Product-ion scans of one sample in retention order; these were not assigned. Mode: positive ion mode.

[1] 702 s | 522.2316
peaks = {200.9680: 2, 337.3501: 9, 343.1528: 2, 415.9663: 2, 434.2163: 2, 437.3826: 2, 449.1719: 100, 449.8831: 3, 462.2104: 4, 463.0984: 2, 464.1131: 7, 466.2663: 13, 478.1107: 2, 480.9256: 2, 494.9399: 2, 503.6160: 8, 504.3342: 20, 505.2674: 49, 506.1308: 2, 508.4448: 2, 513.3553: 8, 513.9606: 2}

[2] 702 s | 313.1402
peaks = {91.0533: 100, 95.0839: 12, 101.0586: 18, 105.0324: 49, 109.0997: 13, 111.0427: 54, 117.0688: 16, 123.1159: 8, 128.9516: 10, 129.0530: 51, 149.0213: 67, 183.0988: 37, 193.0985: 34, 202.9197: 14, 207.1140: 13, 215.1415: 8, 250.2484: 7, 255.8862: 98, 257.2475: 8, 267.1694: 13, 271.1654: 17, 295.1465: 17}

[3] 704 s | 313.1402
peaks = {91.0807: 9, 123.0302: 4, 137.1822: 3, 148.9726: 13, 183.1080: 7, 185.1051: 3, 191.1821: 2, 193.0923: 7, 201.1118: 8, 205.0052: 100, 207.1365: 2, 239.0331: 23, 253.0531: 8, 255.1331: 4, 267.2910: 9, 268.0689: 3, 268.8027: 4, 271.2415: 12, 272.0356: 3, 277.1921: 4, 281.1825: 6, 295.1767: 26}

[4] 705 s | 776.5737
peaks = {348.2948: 3, 414.2564: 6, 426.1530: 2, 454.4863: 4, 466.4947: 2, 472.4529: 6, 487.2975: 6, 591.6781: 100, 615.8547: 6, 618.1592: 6, 629.2770: 8, 655.2141: 5, 689.3993: 8, 690.6359: 3, 700.0818: 4, 723.0546: 5, 732.2161: 5, 749.2593: 7, 758.7010: 25, 759.6078: 12, 761.7552: 10, 776.5809: 7}

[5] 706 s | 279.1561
peaks = {123.0106: 2, 149.0393: 17, 151.1967: 2, 163.1164: 2, 167.0653: 6, 177.0827: 3, 181.0030: 2, 189.1330: 1, 191.2215: 1, 201.2262: 1, 203.2586: 2, 205.0623: 100, 209.2308: 1, 217.2134: 1, 233.2074: 4, 235.0056: 3, 237.0304: 1, 243.1900: 12, 261.2715: 18, 262.3032: 3}

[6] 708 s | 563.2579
peaks = {363.0771: 25, 400.2334: 16, 414.2986: 16, 416.2837: 15, 464.8401: 23, 477.3481: 19, 478.1525: 19, 479.1205: 17, 500.2317: 18, 501.0720: 17, 503.0754: 53, 504.3405: 39, 505.3654: 49, 507.2925: 100, 519.0146: 24, 520.1434: 17, 528.3467: 28, 536.5283: 40, 544.5975: 26, 545.4686: 84, 546.4261: 37, 554.3890: 30}

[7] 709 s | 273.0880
peaks = {116.9667: 7, 131.0270: 1, 149.1105: 1, 185.1303: 1, 210.7977: 1, 231.9174: 1, 232.9132: 1, 255.1709: 4, 273.0873: 100}

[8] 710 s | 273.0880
peaks = {103.1215: 5, 122.9288: 4, 126.9444: 3, 161.0733: 8, 163.0156: 7, 173.1324: 3, 177.1974: 3, 179.0424: 7, 187.1008: 7, 196.0490: 9, 199.8089: 2, 201.0957: 11, 210.2186: 6, 212.0552: 4, 213.1254: 18, 215.1297: 32, 229.0901: 11, 230.0046: 3, 230.9521: 4, 245.0891: 13, 255.1522: 100, 256.1647: 16}

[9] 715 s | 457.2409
peaks = {134.0560: 10, 221.1142: 14, 237.0682: 8, 243.2781: 9, 251.0948: 23, 271.1478: 14, 337.2126: 19, 341.1918: 15, 369.1331: 11, 371.9513: 22, 376.2804: 8, 395.8054: 8, 397.2160: 43, 399.2362: 36, 401.3832: 8, 413.1512: 18, 421.2480: 33, 430.9960: 8, 439.2663: 100, 440.0402: 25, 448.4553: 10, 453.2240: 9}

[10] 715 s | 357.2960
peaks = {91.0531: 4, 105.0323: 9, 115.0376: 24, 117.0687: 3, 209.9114: 1, 223.7455: 1, 227.9219: 15, 237.0912: 2, 237.9180: 5, 267.9641: 36, 268.9692: 2, 276.8142: 3, 279.9516: 2, 287.0034: 7, 298.8418: 5, 316.8541: 100, 317.8567: 4, 326.8490: 30, 339.0104: 2, 341.0125: 3}

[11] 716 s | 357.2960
peaks = {87.0523: 5, 113.1364: 7, 114.9721: 52, 132.9590: 27, 225.1741: 2, 227.0951: 23, 227.8178: 2, 235.2402: 3, 237.1141: 3, 239.2125: 3, 244.1128: 3, 245.1060: 100, 296.8329: 4, 299.0728: 3, 301.2259: 5, 311.2383: 2, 312.8267: 3, 321.0750: 4, 325.1451: 5, 339.0394: 28, 340.1754: 6, 341.0446: 22}

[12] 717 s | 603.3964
peaks = {93.0686: 20, 95.0845: 100, 97.1002: 43, 98.1035: 10, 107.0841: 16, 109.1000: 55, 111.1156: 24, 121.0995: 48, 123.1154: 41, 135.1149: 53, 149.1313: 24, 163.1459: 16, 168.8844: 11, 177.0472: 10, 196.1303: 10, 241.8990: 11, 253.2196: 10, 265.2497: 49, 313.2136: 11, 321.8828: 10, 371.1574: 12, 482.1536: 12}

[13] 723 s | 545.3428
peaks = {146.1088: 12, 147.0864: 9, 180.0217: 12, 193.0088: 24, 355.7534: 10, 359.2816: 9, 373.1666: 9, 381.3767: 13, 427.2126: 10, 434.2927: 13, 455.1205: 14, 460.0783: 13, 460.9718: 10, 472.6771: 12, 485.1791: 25, 486.3926: 9, 489.1866: 34, 501.5285: 13, 513.3118: 25, 515.5577: 9, 527.4302: 100, 528.3702: 47}

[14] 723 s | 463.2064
peaks = {92.0991: 14, 128.9513: 18, 154.0974: 16, 189.2355: 16, 202.1739: 17, 250.8485: 19, 299.8449: 15, 302.8621: 19, 353.1813: 22, 354.1864: 100, 355.1894: 95, 359.8550: 15, 378.7700: 16, 398.8012: 17, 406.1540: 41, 407.1526: 35, 460.4088: 16}

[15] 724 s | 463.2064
peaks = {286.2146: 7, 295.2237: 6, 317.3190: 6, 343.1355: 9, 348.0368: 17, 354.2673: 7, 355.1960: 11, 377.9577: 21, 379.0941: 6, 399.8864: 12, 403.1322: 26, 406.1906: 36, 407.2160: 34, 419.0152: 19, 426.2712: 5, 431.1257: 8, 432.1833: 7, 444.4793: 8, 445.1997: 84, 446.1257: 100, 451.6709: 10, 454.7580: 17}

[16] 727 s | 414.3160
peaks = {129.1012: 16, 145.1178: 6, 193.1957: 17, 211.2005: 16, 263.2023: 6, 270.2743: 6, 302.2892: 6, 313.1693: 9, 314.1941: 12, 324.1508: 6, 325.3917: 9, 329.2070: 9, 353.2121: 13, 355.3112: 21, 356.1678: 7, 370.1890: 8, 379.4484: 6, 382.3468: 6, 396.0952: 45, 397.2527: 36, 406.3464: 5, 414.3169: 100}

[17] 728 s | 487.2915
peaks = {219.1107: 2, 319.1052: 20, 375.1671: 100, 431.1323: 7, 431.2288: 12}

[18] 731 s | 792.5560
peaks = {273.2527: 6, 311.1850: 5, 482.5256: 8, 499.1469: 4, 501.4630: 4, 509.4739: 7, 538.2972: 4, 566.2516: 7, 605.7802: 11, 606.6207: 18, 607.6657: 100, 616.1385: 3, 647.8061: 6, 694.6995: 8, 705.5822: 39, 732.6101: 8, 748.9337: 17, 751.2272: 4, 768.8198: 8, 774.5248: 20, 775.7233: 42, 783.8444: 14}

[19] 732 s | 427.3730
peaks = {101.0585: 50, 111.0428: 100, 129.0530: 57, 131.0841: 3, 133.0836: 3, 147.0630: 5, 159.0779: 6, 223.7867: 2, 255.1558: 2, 269.2078: 4, 285.1993: 2, 318.8512: 3, 409.1362: 2}

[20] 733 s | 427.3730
peaks = {111.0139: 4, 128.9403: 10, 141.1186: 2, 251.1748: 1, 269.1148: 100, 287.1743: 19, 288.7338: 1, 367.0336: 2, 409.1761: 5, 410.2481: 6, 418.9765: 2}

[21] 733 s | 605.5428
peaks = {93.0689: 12, 95.0845: 100, 97.1002: 47, 99.0797: 3, 107.0842: 15, 109.0999: 70, 111.1157: 26, 121.0998: 46, 123.1155: 33, 125.1311: 4, 135.1152: 40, 137.1309: 13, 149.1305: 18, 151.1464: 10, 153.1254: 5, 163.1458: 7, 165.1621: 7, 247.2394: 11, 249.2544: 3, 265.2495: 28, 267.2652: 7, 605.5425: 91}

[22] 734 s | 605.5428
peaks = {247.2303: 1, 265.2269: 4, 267.3333: 2, 520.3112: 1, 545.2679: 4, 546.3745: 21, 547.3983: 100, 548.2277: 1, 549.1743: 1, 557.1437: 2, 560.9402: 1, 563.1979: 1, 570.2482: 1, 573.4612: 2, 587.2469: 6, 588.3149: 5, 597.0056: 1}

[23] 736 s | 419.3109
peaks = {111.1093: 4, 127.1131: 69, 149.0095: 9, 247.1370: 4, 265.2219: 8, 275.1244: 100, 293.1247: 49, 318.7289: 3, 335.0518: 5, 337.2084: 6, 356.3046: 3, 358.9060: 9, 359.9550: 5, 362.3903: 7, 373.4005: 5, 383.4186: 9, 384.3484: 4, 391.9570: 3, 401.3016: 33, 402.2915: 16, 403.0953: 4, 410.2939: 4}

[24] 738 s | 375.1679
peaks = {119.0841: 2, 263.0435: 63, 270.2388: 1, 319.1052: 100, 375.1672: 42}

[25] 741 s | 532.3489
peaks = {375.2877: 1, 403.2462: 1, 431.2550: 21, 431.9151: 1, 487.3120: 100, 514.3297: 2, 515.3519: 29, 532.3544: 3}

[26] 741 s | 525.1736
peaks = {141.0679: 2, 147.1148: 7, 159.0777: 1, 161.1311: 1, 163.0131: 1, 184.0707: 3, 189.1608: 1, 227.0442: 2, 239.0434: 6, 337.0191: 62, 413.0493: 40, 469.1114: 100, 525.1732: 47}

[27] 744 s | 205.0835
peaks = {131.0948: 6, 149.0629: 100, 159.1095: 4, 163.0449: 17, 187.1914: 35, 187.9976: 4, 203.0663: 5}

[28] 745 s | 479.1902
peaks = {111.0192: 1, 117.0086: 4, 147.0787: 1, 147.1149: 3, 149.0342: 5, 161.0347: 1, 163.0496: 3, 179.0445: 7, 181.0237: 37, 189.0283: 2, 193.0597: 3, 241.0589: 2, 245.0903: 5, 353.1828: 2, 369.1780: 100, 383.1932: 2, 391.1021: 4, 401.2044: 1, 417.1524: 1, 423.1276: 5, 447.1634: 20, 479.1891: 13}

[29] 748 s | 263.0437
peaks = {105.0802: 4, 112.9562: 5, 120.0445: 2, 127.0925: 2, 128.8484: 2, 135.0204: 4, 149.1182: 9, 175.1334: 11, 183.1571: 3, 189.1494: 8, 202.1315: 4, 203.1432: 7, 205.0994: 11, 207.1624: 3, 217.0508: 2, 219.2740: 3, 219.9926: 2, 221.1556: 15, 221.8988: 2, 235.1833: 7, 245.2253: 100, 246.1114: 3}

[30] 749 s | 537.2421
peaks = {147.0789: 18, 149.0426: 100, 150.0421: 23, 167.0523: 11, 221.0818: 11, 222.0831: 8, 223.0598: 14, 281.0472: 86, 282.0479: 99, 299.0574: 92, 300.0581: 94, 344.9732: 12, 345.9704: 31, 359.0196: 10, 360.0249: 24, 369.1775: 99, 399.3010: 15, 403.1327: 9, 415.0331: 23, 416.0314: 76, 419.8418: 10, 447.1634: 19}

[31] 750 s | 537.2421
peaks = {281.1552: 9, 281.9879: 14, 357.2433: 2, 369.1016: 3, 399.4341: 2, 403.2029: 8, 410.0007: 5, 416.0023: 2, 433.4326: 2, 463.1593: 2, 477.0578: 5, 478.1884: 6, 479.1944: 100, 480.3738: 4, 491.3629: 3, 501.6974: 2, 504.0936: 39, 519.2017: 10, 520.1154: 100, 521.0268: 3, 526.3734: 3, 528.3167: 2}

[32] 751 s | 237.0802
peaks = {105.0324: 1, 116.9666: 100, 117.0689: 1, 134.9769: 10, 152.9872: 3, 195.0335: 62, 227.9223: 1}

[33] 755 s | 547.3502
peaks = {165.0268: 4, 341.0161: 2, 371.2142: 4, 374.1081: 2, 391.2974: 2, 407.1346: 2, 442.2612: 2, 449.3484: 5, 462.0982: 4, 484.1109: 2, 487.2433: 100, 488.3372: 11, 491.1954: 3, 493.2970: 3, 494.7743: 3, 503.3893: 5, 505.2961: 2, 515.4261: 9, 529.3182: 18, 530.3759: 13, 539.4329: 2, 545.4056: 3}

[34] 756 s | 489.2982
peaks = {106.8440: 1, 128.0153: 1, 133.0843: 3, 163.2087: 1, 166.0938: 1, 278.2169: 1, 319.1060: 5, 320.1086: 14, 321.1109: 14, 360.2024: 1, 375.1665: 9, 376.1706: 63, 377.1730: 100, 432.2331: 5, 433.1475: 2, 433.2348: 18, 489.2964: 2}

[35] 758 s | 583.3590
peaks = {171.0146: 6, 307.2517: 6, 411.2461: 7, 467.0552: 12, 478.5094: 11, 481.3211: 9, 482.2703: 55, 483.2960: 13, 493.1323: 6, 495.4179: 7, 498.2694: 9, 498.9479: 7, 509.4763: 6, 520.1157: 7, 523.2220: 23, 525.3279: 100, 538.7513: 22, 565.2038: 54, 565.9584: 32, 571.5071: 27, 572.1116: 23, 574.1671: 18}

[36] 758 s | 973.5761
peaks = {319.1051: 12, 375.1669: 100, 431.2282: 38, 487.2912: 5, 531.2557: 2}

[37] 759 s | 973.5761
peaks = {263.0289: 4, 319.1181: 9, 375.1047: 50, 431.1917: 48, 487.2776: 100, 488.1015: 2, 833.3712: 1, 913.2714: 1, 955.3964: 2, 956.7423: 3}

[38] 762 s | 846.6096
peaks = {531.2950: 2, 532.4826: 2, 547.5001: 2, 562.3900: 10, 564.1846: 7, 586.2880: 2, 605.6602: 4, 622.4331: 2, 639.6572: 3, 659.6185: 3, 660.6617: 6, 661.7256: 100, 679.6068: 3, 733.3794: 2, 748.4714: 3, 759.6448: 4, 760.2853: 2, 764.1134: 2, 783.4713: 2, 823.9058: 5, 828.3116: 5, 829.3656: 5}

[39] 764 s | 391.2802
peaks = {113.1333: 40, 148.9201: 85, 167.0580: 16, 200.1975: 3, 210.9414: 6, 215.1497: 2, 261.1386: 21, 269.1237: 8, 278.2282: 3, 279.1942: 100, 293.1819: 5, 295.0965: 7, 305.8026: 2, 331.2328: 9, 333.1808: 7, 335.1909: 6, 341.1472: 5, 347.6808: 8, 355.2444: 3, 359.2145: 7, 373.2736: 47, 374.2300: 5}

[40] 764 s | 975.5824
peaks = {109.0972: 3, 118.0967: 3, 135.0936: 4, 141.0341: 3, 150.0655: 4, 239.1575: 3, 268.1435: 3, 314.2648: 4, 319.1055: 8, 320.1086: 11, 349.7450: 4, 375.1671: 100, 376.1702: 99, 377.1742: 33, 431.2275: 23, 432.2318: 41, 433.2346: 17, 488.3033: 6, 531.2551: 11, 541.1048: 9, 634.3538: 4, 901.7052: 3}

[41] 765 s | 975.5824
peaks = {263.0112: 6, 263.9147: 3, 319.2046: 9, 320.1783: 11, 321.1930: 5, 375.1147: 65, 376.1695: 56, 377.2587: 23, 431.1688: 44, 432.2264: 54, 433.2830: 24, 487.3072: 69, 488.3201: 100, 489.3752: 55, 531.3287: 5, 541.1655: 7, 867.7375: 2, 877.6444: 2, 888.4580: 3, 890.4697: 3, 957.4092: 5, 958.2344: 3}

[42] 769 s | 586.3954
peaks = {312.2570: 7, 411.3673: 11, 415.2461: 8, 431.2684: 13, 485.8987: 11, 487.3845: 100, 502.3703: 10, 523.8641: 7, 525.3533: 42, 526.3307: 90, 527.3464: 17, 528.4199: 19, 542.7264: 8, 544.3868: 9, 545.3126: 28, 547.2507: 26, 551.4855: 10, 554.1664: 7, 563.3300: 14, 568.3585: 33, 569.3484: 97, 577.1090: 13}

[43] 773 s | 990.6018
peaks = {483.0964: 50, 604.2510: 63, 610.2355: 86, 622.4078: 48, 664.3378: 100, 700.3392: 72, 844.7257: 58, 871.6838: 54, 891.0372: 60, 894.0227: 60, 902.2417: 60, 903.8250: 48, 904.7814: 47, 905.7074: 70, 928.6436: 72, 929.7267: 52, 936.1260: 85, 946.4705: 50, 958.5345: 45, 967.3096: 84, 968.3752: 71, 972.8748: 99}

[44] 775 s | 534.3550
peaks = {376.1814: 1, 432.2603: 7, 433.2634: 19, 488.3617: 15, 489.3369: 100, 516.4974: 1, 517.4222: 1}

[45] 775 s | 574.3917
peaks = {115.0738: 15, 116.8959: 4, 129.9378: 4, 132.8393: 4, 148.8969: 4, 162.1119: 4, 262.1988: 4, 319.1064: 9, 326.8026: 5, 375.1671: 100, 394.0891: 4, 431.2281: 63, 487.2930: 15, 558.1720: 6, 571.3004: 3}

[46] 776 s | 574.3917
peaks = {175.1183: 3, 196.1138: 3, 332.0571: 3, 343.1732: 4, 362.0306: 3, 398.1978: 3, 427.3585: 3, 483.7078: 4, 487.4077: 100, 488.1165: 6, 489.3163: 5, 491.3641: 3, 498.3697: 4, 516.4387: 4, 517.0634: 7, 518.2970: 9, 530.3646: 3, 538.4473: 3, 539.3713: 6, 556.2588: 31, 557.2770: 32, 558.1698: 12}

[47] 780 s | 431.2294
peaks = {98.9830: 17, 208.9505: 4, 210.9472: 1, 263.0429: 9, 319.1049: 57, 375.1668: 100, 431.2254: 2}

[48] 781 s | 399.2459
peaks = {98.9830: 16, 101.0587: 3, 101.0948: 18, 111.0426: 5, 124.9983: 9, 129.0529: 3, 143.0085: 28, 199.0701: 100, 225.0853: 2, 243.0962: 3, 287.0663: 2, 299.1578: 16, 343.1270: 4, 399.2425: 1}

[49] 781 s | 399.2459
peaks = {175.0732: 1, 199.1245: 17, 200.1189: 4, 227.1576: 1, 255.2653: 15, 285.1538: 2, 286.2376: 3, 287.1030: 4, 299.1536: 100, 300.1770: 45, 308.1345: 1, 319.9926: 3, 323.1710: 2, 326.1921: 3, 340.2053: 2, 343.2333: 5, 344.2304: 2}

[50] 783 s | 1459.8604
peaks = {404.1073: 28, 532.3245: 14, 547.4897: 41, 772.0757: 29, 1034.5038: 21, 1092.7394: 85, 1117.0835: 37, 1263.7408: 65, 1320.9105: 41, 1333.7954: 35, 1346.5732: 54, 1372.8330: 69, 1374.7946: 84, 1412.6664: 100, 1432.8741: 71, 1440.7705: 51}

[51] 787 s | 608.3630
peaks = {176.9933: 6, 268.1325: 6, 317.8011: 11, 397.2737: 8, 418.2088: 8, 434.4539: 17, 495.3304: 7, 517.3271: 11, 521.2582: 14, 523.4747: 11, 544.1981: 14, 548.1560: 14, 549.4485: 46, 550.3120: 26, 552.1762: 13, 553.2599: 14, 565.4745: 9, 572.2235: 23, 576.7566: 8, 590.1467: 42, 591.3062: 100, 598.8599: 14}

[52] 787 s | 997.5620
peaks = {158.8724: 5, 174.0820: 4, 362.1369: 5, 375.1487: 6, 376.1591: 6, 409.9779: 6, 413.9509: 6, 415.1912: 6, 419.0688: 6, 448.0485: 5, 509.2721: 58, 510.2754: 100, 511.2780: 49, 531.2578: 16, 532.2490: 6, 680.1888: 5, 827.3242: 4, 892.9265: 6, 899.7872: 7}

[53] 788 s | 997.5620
peaks = {509.3088: 59, 510.2920: 100, 511.3484: 51, 531.3895: 2, 532.1061: 1, 569.8040: 1, 631.4317: 2, 634.4526: 1, 695.1937: 2, 713.3704: 2, 729.6466: 1, 817.0444: 3, 857.6199: 2, 865.5753: 2, 908.6476: 2, 910.6393: 2, 915.5522: 2, 940.6395: 4, 941.5013: 2, 953.2811: 2, 979.3413: 6, 980.5166: 2}

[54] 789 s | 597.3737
peaks = {213.0855: 48, 301.2106: 28, 314.2128: 40, 333.2683: 22, 389.1884: 32, 395.0904: 35, 409.1824: 54, 417.2170: 44, 424.1354: 26, 437.2673: 23, 498.2499: 50, 503.2298: 66, 509.4125: 21, 512.0507: 34, 537.1914: 51, 541.2066: 100, 552.2369: 45, 554.2347: 23, 567.0181: 43, 575.2587: 61, 579.3885: 92, 580.2598: 46}

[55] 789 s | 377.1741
peaks = {119.0839: 1, 263.0429: 4, 264.0467: 10, 265.0488: 14, 319.1048: 2, 320.1084: 25, 321.1109: 75, 377.1730: 100}

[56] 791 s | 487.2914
peaks = {263.0425: 2, 319.1053: 21, 375.1674: 100, 431.2289: 15}

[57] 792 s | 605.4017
peaks = {93.0689: 14, 95.0844: 100, 97.1000: 59, 99.0793: 7, 107.0842: 11, 109.0998: 91, 111.1153: 50, 121.0997: 48, 123.1154: 45, 135.1151: 38, 137.1307: 17, 149.1303: 24, 151.1474: 13, 153.1249: 9, 240.8488: 7, 247.2380: 29, 263.0330: 8, 265.2491: 81, 267.2652: 25, 545.2034: 8, 562.2314: 12, 563.2145: 28}

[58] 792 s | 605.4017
peaks = {247.2582: 2, 265.3030: 7, 321.3188: 3, 488.3295: 2, 504.5026: 1, 509.3712: 3, 527.9330: 3, 529.2578: 2, 531.5983: 4, 545.2863: 6, 546.3929: 20, 547.3799: 100, 548.4455: 1, 549.2493: 4, 561.3798: 1, 562.3737: 7, 587.2892: 3, 588.5279: 2}

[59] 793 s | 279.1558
peaks = {95.0845: 31, 105.0325: 10, 107.0845: 7, 109.1000: 26, 115.0127: 6, 119.0842: 6, 121.0996: 14, 123.1154: 19, 133.0996: 6, 135.1153: 12, 137.1307: 8, 147.1150: 12, 149.0216: 100, 149.1301: 7, 163.1459: 9, 165.1267: 6, 197.0896: 6, 201.0439: 11, 223.1666: 6, 243.2077: 10, 261.0875: 7, 261.2171: 25}

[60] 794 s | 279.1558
peaks = {125.1040: 9, 132.9900: 11, 139.0237: 7, 149.0380: 4, 153.1123: 6, 157.1576: 7, 159.0799: 9, 165.1534: 9, 175.0226: 8, 181.2038: 8, 197.0551: 20, 204.1866: 7, 205.1058: 100, 219.2242: 8, 221.1589: 18, 223.1669: 5, 225.2500: 15, 234.2080: 8, 235.1978: 14, 238.0501: 11, 251.2097: 10, 261.0865: 61}

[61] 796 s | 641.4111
peaks = {155.1589: 12, 403.3298: 11, 441.2715: 22, 456.5388: 12, 488.1089: 11, 495.1679: 9, 528.2333: 18, 531.4054: 47, 543.4199: 15, 544.1318: 10, 545.3904: 73, 565.3532: 14, 567.2015: 21, 581.2523: 43, 583.3257: 13, 585.3180: 37, 597.3827: 12, 598.2856: 15, 613.1006: 39, 614.3893: 13, 623.4161: 100, 624.0568: 19}

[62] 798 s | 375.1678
peaks = {263.0435: 47, 319.1051: 100, 375.1673: 57}

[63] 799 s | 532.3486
peaks = {195.0007: 8, 222.1791: 1, 263.0306: 2, 286.0189: 1, 313.2560: 1, 319.1054: 2, 320.1111: 2, 339.2850: 3, 374.1346: 1, 375.1667: 48, 376.1710: 100, 431.2290: 23, 432.2320: 95, 476.6874: 1, 484.4945: 1, 485.8703: 1, 487.2908: 3, 488.2939: 40, 504.3151: 3}

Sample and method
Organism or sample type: Homo sapiens
Mass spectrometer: LTQ Orbitrap Velos
Treatment: pandemic H1N1 influenza virus (Cal04)
Material: cultured lung cells, lipid extract
Extract: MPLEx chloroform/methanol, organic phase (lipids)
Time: 0 h
Method: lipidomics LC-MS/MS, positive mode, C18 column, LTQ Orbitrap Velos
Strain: Calu-3
Title: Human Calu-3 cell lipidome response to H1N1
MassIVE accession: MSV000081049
